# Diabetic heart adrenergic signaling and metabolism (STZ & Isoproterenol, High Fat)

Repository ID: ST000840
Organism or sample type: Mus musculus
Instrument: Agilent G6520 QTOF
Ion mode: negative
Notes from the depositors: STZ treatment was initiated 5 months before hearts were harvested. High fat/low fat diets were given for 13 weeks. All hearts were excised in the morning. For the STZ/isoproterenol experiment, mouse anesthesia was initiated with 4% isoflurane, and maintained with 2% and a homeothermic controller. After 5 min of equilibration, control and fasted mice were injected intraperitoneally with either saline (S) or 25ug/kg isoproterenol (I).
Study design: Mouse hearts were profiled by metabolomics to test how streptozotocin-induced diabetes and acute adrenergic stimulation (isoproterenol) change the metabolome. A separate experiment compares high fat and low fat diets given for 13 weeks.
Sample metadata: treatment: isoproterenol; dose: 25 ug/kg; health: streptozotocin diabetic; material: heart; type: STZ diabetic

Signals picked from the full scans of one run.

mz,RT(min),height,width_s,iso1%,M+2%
265.133,3.19,5.7e4,8,13,7
339.183,3.21,5.1e4,9,22,8
287.146,3.24,6.3e3,37,19,-
239.054,3.24,5.5e3,8,10,-
325.168,3.26,2.1e5,9,20,6
465.284,3.26,5.2e4,10,32,12
207.126,3.28,1.0e4,11,17,-
183.000,3.33,8.2e3,14,23,7
311.153,3.34,2.0e5,10,19,6
297.137,3.43,5.8e4,10,18,7
390.249,3.43,2.9e4,11,24,9
979.980,3.46,1.1e5,90,-,-
865.499,3.46,2.8e4,40,-,-
388.232,3.46,1.2e4,13,23,-
407.276,3.49,1.9e4,10,31,-
405.137,3.49,6.9e3,67,-,-
860.510,3.49,4.8e3,28,-,-
980.983,3.51,2.5e4,91,-,-
386.218,3.51,2.3e4,13,25,-
362.219,3.53,8.3e3,13,-,-
866.498,3.54,2.4e4,42,52,19
222.085,3.54,5.4e3,54,-,-
888.541,3.56,6.3e4,25,56,40
157.026,3.56,9.0e3,28,-,-
814.504,3.56,8.7e3,46,64,-
900.540,3.56,6.5e3,31,58,23
864.500,3.58,4.8e4,37,-,-
209.072,3.59,9.6e3,12,13,-
355.247,3.63,3.2e4,13,27,-
357.262,3.68,2.4e4,14,27,-
363.192,3.69,2.6e4,16,27,-
817.471,3.71,3.2e4,17,51,-
327.217,3.74,3.8e6,15,24,-
284.232,3.74,1.9e4,10,-,-
1156.752,3.74,9.9e3,14,77,62
359.276,3.74,5.6e3,14,-,-
325.200,3.74,5.5e3,13,-,-
285.240,3.74,4.9e3,14,-,-
507.274,3.76,7.6e4,14,31,-
365.197,3.76,1.2e4,18,29,-
